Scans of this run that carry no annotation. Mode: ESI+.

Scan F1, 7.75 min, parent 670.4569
115.0786; 4
242.8532; 4
366.1386; 6
513.7328; 5
667.3839; 6
667.5443; 5
667.9869; 9
668.4003; 4
668.4592; 6
670.4550; 100

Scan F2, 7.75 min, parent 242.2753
103.0556; 38
167.1423; 44
171.1048; 100
237.0742; 71

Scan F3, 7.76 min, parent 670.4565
99.0805; 3
175.1328; 2
244.1681; 3
311.2942; 2
468.8864; 3
659.4632; 3
667.4346; 5
667.9899; 9
668.4611; 8
670.4577; 100

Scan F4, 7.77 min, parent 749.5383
141.0516; 10
346.8780; 7
391.3231; 8
670.4601; 7
745.5400; 17
746.1569; 8
746.5259; 13
747.4786; 12
747.5396; 13
749.5421; 100

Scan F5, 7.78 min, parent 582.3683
87.0458; 5
90.9751; 5
158.9654; 8
203.1285; 4
328.8700; 4
337.1051; 4
383.2383; 4
475.2803; 4
579.8905; 7
582.3647; 100

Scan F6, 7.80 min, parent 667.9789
83.0885; 49
117.0903; 91
170.1315; 40
175.1329; 100
244.1645; 40
273.1885; 85
331.2224; 45
389.2540; 44
666.4084; 53
667.9885; 77

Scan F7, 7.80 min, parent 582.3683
87.0428; 11
120.9926; 4
210.1287; 4
252.8833; 6
254.9004; 5
339.2927; 4
550.1923; 4
579.8985; 10
580.4487; 5
582.3662; 100

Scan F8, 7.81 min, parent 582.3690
87.0456; 7
164.1090; 3
229.1435; 5
296.1993; 3
337.1052; 4
559.8932; 6
579.4185; 3
579.8933; 3
580.3911; 5
582.3726; 100

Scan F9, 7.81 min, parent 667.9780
117.0908; 39
175.1319; 100
186.1228; 41
233.1731; 34
244.1678; 92
302.2120; 40
664.4600; 39
665.4562; 45
666.4301; 31
667.9796; 66

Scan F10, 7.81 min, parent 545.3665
99.0817; 9
101.0641; 9
108.9897; 10
248.1257; 8
322.9686; 8
337.1028; 22
351.2385; 11
543.3510; 17
543.8284; 8
545.3681; 100

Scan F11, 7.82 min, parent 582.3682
87.0455; 8
166.0893; 2
229.1441; 2
258.1654; 2
371.2290; 3
559.3643; 2
579.3941; 2
579.8735; 3
580.4038; 4
582.3692; 100

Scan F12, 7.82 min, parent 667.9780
117.0893; 95
186.1257; 82
215.1436; 86
244.1717; 74
273.1836; 68
291.2187; 42
302.2041; 43
389.2560; 46
659.4737; 53
667.9797; 100

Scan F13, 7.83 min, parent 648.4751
99.0802; 6
117.0912; 12
175.1310; 12
233.1761; 14
251.1889; 8
337.1040; 100
338.1095; 19
395.9263; 5
645.3763; 8
645.4420; 7

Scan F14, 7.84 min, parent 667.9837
117.0895; 45
175.1330; 38
233.1724; 56
244.1661; 44
331.2284; 35
505.3400; 38
659.9703; 53
664.4174; 52
665.3785; 39
667.9836; 100

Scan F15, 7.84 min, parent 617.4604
115.0723; 5
200.1098; 5
200.1241; 5
218.9256; 5
337.1134; 5
582.3704; 11
614.4760; 8
615.4008; 6
615.4667; 8
617.4617; 100

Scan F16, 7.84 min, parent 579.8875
87.0435; 100
145.0907; 71
184.8916; 53
222.1515; 55
284.1415; 55
515.2950; 68
551.0663; 71
559.3588; 53
576.8568; 53
577.3647; 68

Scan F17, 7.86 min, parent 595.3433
90.9758; 6
367.2970; 5
423.2033; 5
524.7653; 5
539.2805; 8
540.2803; 8
574.4969; 5
592.3826; 6
593.3580; 7
595.3492; 100

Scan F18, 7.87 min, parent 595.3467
143.1065; 10
184.8868; 12
197.1033; 11
226.9491; 12
261.1376; 14
540.2949; 10
592.4561; 11
592.4919; 10
593.3916; 13
595.3506; 100

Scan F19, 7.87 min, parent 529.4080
149.9201; 4
226.9492; 3
232.1287; 4
241.1918; 4
311.8850; 4
343.0509; 4
430.9278; 4
526.3585; 5
527.3426; 7
529.4082; 100

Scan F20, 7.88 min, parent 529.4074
128.9516; 3
200.9575; 6
217.0160; 4
224.8793; 4
495.3483; 5
526.3533; 5
527.3389; 6
527.3896; 4
527.8002; 4
529.4099; 100

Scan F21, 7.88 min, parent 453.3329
227.0972; 5
237.1587; 5
255.2119; 5
267.0173; 6
368.3522; 6
386.9817; 4
387.2883; 6
450.4009; 4
451.3458; 12
453.3317; 100

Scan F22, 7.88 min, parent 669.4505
117.0921; 10
185.1164; 6
311.2961; 7
563.3766; 7
587.9110; 6
647.8204; 7
666.4106; 8
667.4381; 7
667.5051; 6
669.4544; 100

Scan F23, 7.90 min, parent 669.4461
117.0894; 11
226.9502; 7
259.1075; 7
331.2274; 12
448.3043; 7
666.4418; 6
667.3755; 6
667.4658; 18
667.9243; 7
669.4468; 100

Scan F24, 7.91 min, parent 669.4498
185.1122; 5
214.1358; 8
307.1539; 5
407.2029; 5
553.5532; 5
666.4062; 7
667.4550; 11
667.5071; 6
667.7939; 5
669.4460; 100

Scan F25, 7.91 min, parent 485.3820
107.0920; 8
136.0745; 7
167.1091; 7
173.0698; 7
212.2330; 7
242.8494; 8
326.8229; 7
384.9490; 9
483.3575; 16
485.3813; 100

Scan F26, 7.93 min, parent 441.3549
128.9513; 5
234.1362; 6
413.1816; 8
423.3244; 7
423.3719; 6
424.3721; 6
425.3413; 8
438.4868; 6
439.5348; 6
441.3517; 100

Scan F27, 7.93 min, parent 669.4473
90.9767; 4
184.8854; 5
273.1829; 5
349.2405; 4
563.2580; 5
609.9140; 5
665.6816; 4
667.3952; 8
667.4460; 7
669.4504; 100

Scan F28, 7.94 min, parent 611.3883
81.0329; 5
252.8814; 5
331.2547; 6
336.9322; 10
588.4034; 9
608.0505; 6
608.4116; 7
609.3386; 5
609.4048; 26
611.3905; 100

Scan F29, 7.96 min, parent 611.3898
87.0465; 8
173.0737; 3
200.9507; 5
252.8833; 3
588.3881; 7
588.9050; 5
608.4162; 3
608.9043; 5
609.4185; 5
611.3901; 100

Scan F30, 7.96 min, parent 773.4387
158.9676; 4
226.9501; 6
337.1033; 17
338.1064; 7
455.3537; 4
459.3225; 100
460.3285; 34
461.3261; 9
477.3348; 5
498.8932; 4

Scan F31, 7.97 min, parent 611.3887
87.0422; 11
173.0787; 4
200.1264; 5
200.9509; 8
203.1240; 4
337.1063; 6
588.3820; 4
588.8977; 5
609.4082; 9
611.3903; 100

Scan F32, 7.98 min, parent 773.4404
226.9522; 5
337.1038; 15
338.1172; 4
430.9108; 6
459.3238; 100
460.3290; 26
461.3392; 4
770.5596; 3
771.5851; 3
773.4341; 2

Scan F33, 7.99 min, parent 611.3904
87.0446; 5
261.1284; 3
588.3866; 4
588.8886; 5
608.3973; 6
608.7211; 4
608.9034; 6
609.3370; 4
609.4139; 18
611.3906; 100

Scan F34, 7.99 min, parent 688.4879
117.0904; 100
175.1327; 37
186.1261; 28
215.1469; 40
233.1755; 23
273.1839; 19
302.2120; 19
331.2317; 22
685.4257; 22
685.5022; 30

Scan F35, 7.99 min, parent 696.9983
117.0867; 37
175.1313; 40
186.1268; 36
273.1837; 39
302.2111; 67
331.2308; 48
337.1019; 100
459.3193; 36
563.3717; 41
697.0011; 45

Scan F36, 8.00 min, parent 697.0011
117.0894; 47
175.1275; 21
244.1734; 23
273.1909; 26
329.1971; 19
337.0919; 19
512.3412; 19
564.3797; 21
694.1163; 25
697.0067; 100

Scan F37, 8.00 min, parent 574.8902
136.0759; 6
183.9823; 7
261.1037; 9
310.8344; 6
337.1033; 10
460.3456; 7
554.0220; 8
571.4197; 10
572.4421; 7
574.8872; 100

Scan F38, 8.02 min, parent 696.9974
117.0918; 35
186.1254; 42
244.1701; 30
273.1841; 26
337.1018; 36
389.2546; 56
473.0353; 25
679.4622; 26
688.4900; 32
696.9890; 100

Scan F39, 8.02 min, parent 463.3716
85.0918; 50
245.9896; 47
263.7894; 64
325.0653; 58
381.3438; 82
423.3247; 100
427.3573; 48
446.3871; 58
460.3571; 53
461.3277; 56

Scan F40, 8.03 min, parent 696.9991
101.0952; 62
215.1441; 100
244.1633; 48
311.2953; 68
331.2168; 48
447.2889; 77
688.4751; 43
688.9888; 41
695.4633; 55
696.9941; 100

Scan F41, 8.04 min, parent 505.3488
164.9257; 8
182.9974; 11
260.9962; 12
388.8494; 21
463.3510; 19
471.3664; 9
481.3546; 11
503.2770; 12
503.3438; 22
505.3446; 100

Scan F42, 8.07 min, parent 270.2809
85.1042; 5
97.0988; 9
132.9846; 9
190.0070; 11
205.1561; 5
211.0915; 7
234.2195; 4
270.2776; 100

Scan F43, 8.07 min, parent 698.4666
99.0803; 8
117.0947; 8
175.1314; 6
226.9482; 18
273.1856; 9
331.2273; 8
337.1050; 11
688.4736; 8
696.9495; 9
698.4696; 100

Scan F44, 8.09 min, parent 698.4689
115.0760; 7
158.9650; 5
208.1400; 4
226.9543; 7
257.2156; 4
349.1838; 6
401.2437; 4
695.4123; 6
695.9830; 4
698.4702; 100

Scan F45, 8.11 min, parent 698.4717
186.1183; 5
215.1474; 8
243.1576; 6
337.1047; 19
349.1852; 5
695.4768; 6
695.9542; 8
696.4614; 10
696.9691; 8
698.4742; 100

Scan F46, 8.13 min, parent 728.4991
117.0900; 7
291.2224; 4
724.6055; 14
725.4913; 6
725.6046; 12
725.8380; 6
726.0394; 6
726.1609; 4
726.5212; 7
728.4971; 100

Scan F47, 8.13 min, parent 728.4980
117.0900; 4
175.1358; 4
337.1006; 4
724.5989; 13
725.4718; 5
725.6096; 10
726.0161; 4
726.4728; 3
726.5228; 6
728.5001; 100

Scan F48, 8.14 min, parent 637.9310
87.0431; 100
149.1344; 19
158.9631; 17
184.8863; 18
226.9499; 84
312.2982; 17
617.4072; 32
635.4391; 23
636.4276; 19
637.9380; 81

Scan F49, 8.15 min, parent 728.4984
117.0911; 3
175.1314; 4
226.9555; 2
724.6090; 3
724.9796; 3
725.4655; 2
725.6066; 5
726.0319; 3
726.5172; 6
728.4993; 100

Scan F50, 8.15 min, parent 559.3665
206.1426; 13
216.9238; 24
222.0754; 14
430.9138; 12
536.3586; 16
553.5505; 16
556.8807; 18
557.0319; 22
557.4325; 15
559.3635; 100

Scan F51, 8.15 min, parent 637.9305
158.9625; 88
226.9509; 83
229.1377; 56
311.2903; 69
316.2094; 55
337.1016; 56
365.1373; 45
430.9154; 100
617.9067; 66
634.9451; 55

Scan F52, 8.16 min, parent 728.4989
117.0922; 3
175.1339; 2
244.1678; 2
273.1876; 2
524.8301; 1
724.9698; 2
725.4965; 2
726.0212; 5
726.5227; 4
728.4990; 100

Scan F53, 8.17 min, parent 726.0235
117.0921; 51
157.1036; 18
175.1331; 26
277.2131; 18
313.1942; 18
723.3878; 24
723.5204; 27
723.5902; 100
724.4823; 22
726.0152; 42

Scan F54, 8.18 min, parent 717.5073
99.0802; 23
117.0908; 100
157.1053; 21
175.1336; 53
186.1200; 51
206.1431; 21
233.1741; 53
291.2166; 43
389.2516; 21
715.5428; 24

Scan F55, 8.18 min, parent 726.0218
117.0898; 31
157.1259; 24
175.1340; 31
215.1462; 45
505.3325; 29
717.5102; 38
723.3969; 24
723.6071; 40
724.4691; 71
726.0279; 100

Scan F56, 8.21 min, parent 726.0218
157.1203; 28
175.1324; 43
215.1436; 33
365.1435; 30
563.3778; 39
717.5094; 42
722.5945; 100
723.5955; 57
724.4690; 78
726.0234; 84

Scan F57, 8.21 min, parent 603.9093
157.1259; 13
235.1581; 8
365.1537; 9
401.9453; 9
568.3614; 9
598.9476; 8
601.4362; 13
601.5731; 9
602.3786; 10
603.9086; 100

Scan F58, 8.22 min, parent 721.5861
99.0806; 12
117.0906; 40
157.1048; 13
175.1308; 20
186.1204; 26
215.1473; 19
331.2186; 17
447.2914; 24
621.4216; 19
721.5854; 100

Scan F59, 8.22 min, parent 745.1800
233.1682; 9
325.2136; 7
449.7416; 8
499.6704; 7
737.5248; 9
741.4789; 7
742.5540; 11
743.1922; 20
743.5325; 14
745.1818; 100

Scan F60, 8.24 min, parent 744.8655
87.0462; 60
128.9577; 48
133.9806; 58
200.9541; 49
226.9498; 55
242.9386; 45
244.1679; 52
525.3494; 56
554.3687; 47
741.4995; 100

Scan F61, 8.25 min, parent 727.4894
115.0745; 7
117.0855; 6
175.1339; 7
244.1681; 10
389.2635; 7
724.9725; 12
725.4703; 11
725.5114; 7
725.8356; 6
727.4944; 100

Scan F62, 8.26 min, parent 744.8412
157.1054; 10
215.1456; 14
363.9150; 14
364.2559; 14
409.7798; 12
667.3677; 10
697.5001; 10
741.9930; 10
743.1919; 20
744.8432; 100

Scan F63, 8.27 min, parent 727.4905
244.1669; 6
331.2376; 7
717.5013; 6
724.4752; 7
724.9739; 11
725.0229; 8
725.4666; 6
725.5166; 8
725.8297; 9
727.4935; 100

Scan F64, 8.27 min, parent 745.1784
87.0417; 10
200.9542; 9
226.9490; 8
342.8832; 6
402.9456; 7
505.3448; 7
742.5079; 7
743.1816; 13
743.5314; 15
745.1854; 100

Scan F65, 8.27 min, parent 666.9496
87.0439; 86
200.1231; 29
252.8778; 31
599.4321; 99
600.4418; 45
646.4266; 37
646.9299; 36
663.4611; 31
664.4767; 29
666.9509; 100

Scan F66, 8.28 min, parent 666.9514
87.0436; 63
226.9525; 13
261.1742; 16
599.4284; 61
600.4268; 23
646.4270; 26
646.9250; 12
663.4619; 13
664.4702; 17
666.9570; 100

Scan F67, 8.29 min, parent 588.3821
184.8863; 16
186.1227; 7
232.1359; 8
476.8744; 7
566.3853; 10
585.4543; 23
585.9118; 12
586.4066; 25
586.8402; 8
588.3860; 100

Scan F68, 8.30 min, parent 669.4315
87.0442; 8
203.1281; 4
226.9463; 2
229.1443; 3
258.1624; 2
430.9257; 2
599.4359; 4
666.9556; 13
667.4645; 6
669.4319; 100

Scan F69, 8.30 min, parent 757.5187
158.9682; 3
226.9494; 3
365.1362; 20
727.4887; 4
727.9839; 2
748.2260; 2
754.5908; 3
755.0471; 5
755.5598; 8
757.5229; 100

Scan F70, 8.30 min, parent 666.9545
87.0443; 100
200.9536; 29
226.9519; 43
229.1458; 78
311.3063; 34
599.4213; 66
646.9258; 31
663.4605; 35
664.9943; 33
666.9599; 54

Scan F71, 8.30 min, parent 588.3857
157.1227; 5
158.9656; 6
184.8856; 8
206.1172; 7
206.1411; 5
314.2224; 4
585.4268; 9
585.4668; 11
585.9131; 6
588.3875; 100

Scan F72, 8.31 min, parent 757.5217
117.0903; 2
216.9231; 2
226.9519; 5
365.1367; 13
619.8209; 2
754.5541; 2
755.0348; 6
755.5064; 3
755.5648; 7
757.5201; 100

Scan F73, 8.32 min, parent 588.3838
235.1611; 8
309.3382; 6
318.9659; 7
333.1721; 7
353.7980; 8
585.3840; 8
585.4402; 12
586.4192; 20
586.4984; 9
588.3861; 100

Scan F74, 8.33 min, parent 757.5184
158.9622; 1
175.1324; 1
186.1214; 2
365.1368; 4
418.2877; 1
727.5122; 2
754.5485; 3
755.0342; 6
755.5482; 8
757.5203; 100

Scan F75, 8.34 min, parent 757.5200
117.0917; 2
175.1298; 2
186.1226; 1
273.1829; 1
331.2207; 1
365.1317; 1
754.5579; 1
755.0442; 6
755.5406; 7
757.5215; 100

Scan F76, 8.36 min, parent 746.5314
99.0797; 12
117.0910; 20
175.1339; 24
186.1247; 12
215.1439; 15
233.1709; 14
244.1678; 15
273.1896; 10
744.5015; 9
744.8484; 100

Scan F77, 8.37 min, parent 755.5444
226.9510; 27
233.1736; 26
271.1563; 18
389.2498; 22
447.2913; 18
505.3299; 25
563.3835; 19
619.4006; 19
737.4948; 18
755.5520; 100

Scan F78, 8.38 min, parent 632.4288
158.9619; 4
184.8855; 8
226.9516; 12
235.1590; 5
362.9240; 4
629.4312; 7
629.5048; 5
629.9534; 8
630.4899; 4
632.4332; 100

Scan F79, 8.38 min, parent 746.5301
117.0895; 15
175.1338; 17
186.1244; 26
215.1454; 23
233.1749; 9
244.1667; 16
273.1874; 13
743.5342; 12
744.8427; 100
746.5251; 12

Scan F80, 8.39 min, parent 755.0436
81.0330; 24
175.1364; 22
244.1623; 25
331.2280; 33
447.3032; 34
505.3355; 33
746.5315; 22
749.0343; 23
753.4821; 28
755.0373; 100

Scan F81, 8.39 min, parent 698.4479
87.0446; 7
158.9678; 8
226.9522; 28
233.1765; 8
337.1011; 11
427.2633; 7
463.8839; 6
695.9717; 7
696.4633; 17
698.4516; 100

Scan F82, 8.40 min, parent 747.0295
115.0748; 9
117.0906; 16
175.1300; 17
186.1245; 24
215.1459; 15
244.1674; 12
273.1841; 12
744.8438; 100
745.1790; 100
745.5131; 71

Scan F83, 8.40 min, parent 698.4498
87.0440; 12
226.9513; 17
239.1611; 4
362.9404; 4
365.1359; 5
642.8462; 3
695.9673; 8
696.4636; 8
696.5509; 3
698.4529; 100

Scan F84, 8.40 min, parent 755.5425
117.0896; 29
175.1331; 25
331.2066; 38
365.1293; 22
389.2525; 30
447.2972; 42
563.3652; 22
621.4180; 33
746.5227; 37
755.5429; 100

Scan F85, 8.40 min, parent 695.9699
87.0446; 100
158.9637; 76
216.9166; 34
226.9475; 49
261.1765; 34
420.8772; 36
488.8583; 31
533.7128; 28
692.4517; 41
695.9696; 46

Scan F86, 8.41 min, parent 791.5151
158.9660; 11
184.0736; 8
226.9482; 13
757.5231; 100
758.0228; 71
758.5226; 32
759.0295; 14
759.5293; 11
789.5595; 12
791.5251; 11

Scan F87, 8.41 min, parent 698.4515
81.0322; 2
87.0436; 10
226.9500; 5
258.1655; 4
337.1106; 2
362.9275; 4
675.4595; 2
695.9698; 18
696.4750; 12
698.4537; 100

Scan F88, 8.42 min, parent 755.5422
117.0926; 26
175.1316; 29
215.1451; 28
244.1670; 22
273.1840; 23
447.2877; 28
561.3692; 28
621.4194; 26
754.0391; 22
755.5450; 100

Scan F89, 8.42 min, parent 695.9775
87.0445; 79
203.1304; 33
226.9482; 75
258.1589; 31
352.9011; 32
492.0972; 32
646.9273; 33
675.4565; 42
675.9621; 41
695.9703; 100

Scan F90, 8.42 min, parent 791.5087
226.9501; 22
756.5261; 19
757.5177; 88
758.0209; 100
758.5184; 28
788.0412; 14
788.5135; 16
788.5510; 13
789.5562; 22
791.5012; 17

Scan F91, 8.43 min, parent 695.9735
87.0430; 100
158.9659; 24
226.9523; 45
337.1032; 36
367.8665; 27
675.4368; 42
692.4706; 30
693.4022; 27
693.4544; 25
695.9752; 99

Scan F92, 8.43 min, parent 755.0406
175.1353; 35
226.9525; 36
273.1654; 19
447.2870; 25
545.3759; 20
563.3802; 27
751.5168; 24
753.4852; 17
753.5381; 18
755.0450; 100

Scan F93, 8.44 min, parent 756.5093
117.0912; 8
175.1331; 5
226.9503; 5
737.4906; 5
752.5211; 7
753.9869; 5
754.0328; 5
754.4861; 5
754.5267; 9
756.5132; 100

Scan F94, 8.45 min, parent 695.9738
87.0438; 53
158.9664; 25
226.9493; 47
241.1065; 20
258.1587; 18
341.1922; 17
675.4489; 23
675.9527; 65
693.5204; 17
695.9772; 100

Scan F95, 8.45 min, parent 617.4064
104.9970; 63
206.1413; 57
293.1854; 56
352.8120; 57
365.1374; 51
614.4146; 73
614.9160; 56
615.4405; 100
615.4859; 79
615.5864; 91

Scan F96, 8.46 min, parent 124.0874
123.0919; 32
123.9649; 9
124.0401; 12
124.0628; 15
124.0870; 100

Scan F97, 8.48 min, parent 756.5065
81.0305; 10
117.0880; 7
226.9499; 12
272.1737; 6
331.2012; 6
753.5657; 5
754.0211; 12
754.0670; 5
754.5150; 8
756.5116; 100

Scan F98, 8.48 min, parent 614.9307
226.9676; 60
264.1856; 54
337.1079; 51
475.0058; 49
523.7288; 44
611.4457; 44
611.8897; 100
612.4037; 70
613.3372; 62
614.9276; 58

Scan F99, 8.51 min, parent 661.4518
87.0430; 5
158.9665; 4
184.8897; 7
226.9502; 4
233.0868; 5
252.8758; 5
309.1410; 4
658.4818; 4
659.4796; 7
661.4549; 100

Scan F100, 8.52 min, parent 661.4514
158.9602; 3
184.8821; 4
226.9572; 5
235.1518; 5
252.8802; 4
615.1905; 4
658.4980; 3
658.9680; 4
659.4988; 4
661.4517; 100

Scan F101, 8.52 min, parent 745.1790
175.1363; 4
389.2585; 5
719.9977; 4
741.5003; 7
741.9932; 12
742.4975; 31
743.0016; 24
743.2020; 5
743.5120; 12
745.1810; 100

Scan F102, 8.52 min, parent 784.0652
117.0907; 50
184.8898; 19
226.9487; 29
273.1786; 24
365.1362; 18
447.2893; 26
679.4692; 25
781.5219; 23
781.5707; 18
784.0612; 100

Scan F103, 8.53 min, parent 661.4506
99.0797; 4
158.9622; 3
184.8860; 7
234.0854; 3
252.8769; 4
321.2497; 3
658.3795; 3
658.9909; 3
659.4689; 8
661.4507; 100

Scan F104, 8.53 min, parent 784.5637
117.0910; 42
157.1216; 27
175.1314; 18
233.1729; 20
447.2954; 39
505.3303; 27
737.5046; 18
776.0475; 22
781.5777; 28
784.5632; 100

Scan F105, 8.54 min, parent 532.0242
81.0261; 6
158.9640; 14
162.0128; 7
184.8888; 12
186.1209; 8
226.9538; 42
529.3892; 8
530.3361; 11
530.3733; 8
532.0291; 100

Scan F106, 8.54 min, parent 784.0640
101.0955; 32
175.1317; 39
198.1263; 38
226.9506; 40
302.2101; 53
447.2985; 48
505.3297; 40
679.4695; 28
781.5787; 32
784.0734; 100

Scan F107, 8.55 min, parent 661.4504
81.0313; 5
89.0629; 4
184.8890; 6
216.9250; 4
235.1610; 4
250.1738; 3
252.8726; 4
658.9954; 3
659.4839; 7
661.4544; 100

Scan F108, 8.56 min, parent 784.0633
117.0932; 48
175.1343; 39
226.9490; 29
302.2054; 37
389.2489; 35
447.2872; 41
505.3400; 36
563.3806; 48
737.5060; 35
784.0620; 100

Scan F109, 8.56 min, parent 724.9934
87.0440; 62
226.9501; 42
675.4487; 28
704.4685; 59
704.9803; 51
721.4723; 35
721.5215; 37
722.5092; 29
723.4651; 29
725.0007; 100

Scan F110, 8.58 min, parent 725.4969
87.0449; 39
117.0924; 28
184.8916; 21
226.9552; 17
229.1409; 18
704.4744; 30
704.9705; 65
705.4742; 26
722.4901; 18
725.4951; 100

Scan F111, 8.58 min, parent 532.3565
81.0315; 4
133.0867; 4
158.9619; 4
221.1215; 4
226.9502; 27
311.2888; 4
336.9348; 6
529.3824; 5
530.3379; 15
532.3599; 100

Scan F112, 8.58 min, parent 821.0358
128.9496; 6
226.9471; 6
480.9279; 6
786.5424; 100
787.0419; 79
787.4636; 6
787.5485; 60
788.0535; 10
818.5452; 7
819.5207; 7

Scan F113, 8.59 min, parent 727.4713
87.0443; 7
117.0932; 2
337.1057; 2
675.4637; 1
704.4611; 3
704.9667; 2
705.4833; 3
724.9961; 12
725.5008; 12
727.4722; 100

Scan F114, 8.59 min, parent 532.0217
90.9743; 6
177.7839; 6
184.8924; 6
226.9504; 18
328.2251; 4
362.9371; 4
438.7927; 6
527.5103; 5
530.3469; 15
532.0237; 100

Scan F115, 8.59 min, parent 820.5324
184.8904; 9
467.3113; 11
727.4848; 7
785.5289; 18
786.0452; 9
786.5414; 100
787.0433; 97
787.5433; 30
788.0481; 18
817.1783; 7

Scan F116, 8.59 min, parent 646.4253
157.1216; 6
176.1440; 5
178.8817; 13
206.1514; 6
226.9515; 7
233.0796; 5
337.1047; 30
644.5073; 6
644.9189; 6
646.4307; 100

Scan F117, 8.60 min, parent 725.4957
87.0442; 78
117.0935; 25
175.1308; 34
216.9209; 25
226.9518; 31
229.1398; 46
354.2368; 22
704.4724; 83
704.9780; 48
725.4958; 100

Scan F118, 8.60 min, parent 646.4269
99.0802; 10
100.0848; 6
184.8903; 7
215.1643; 5
226.9576; 6
337.1041; 22
625.3912; 6
643.4617; 5
643.9415; 12
646.4296; 100

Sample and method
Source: Homo sapiens
Acquired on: maXis
Preparation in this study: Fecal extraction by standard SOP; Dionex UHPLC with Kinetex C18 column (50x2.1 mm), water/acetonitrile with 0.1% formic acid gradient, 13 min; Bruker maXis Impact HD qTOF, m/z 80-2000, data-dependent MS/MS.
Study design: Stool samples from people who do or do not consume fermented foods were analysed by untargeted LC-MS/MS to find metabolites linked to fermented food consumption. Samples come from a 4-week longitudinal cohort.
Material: feces
Dataset: Danone fermentation study
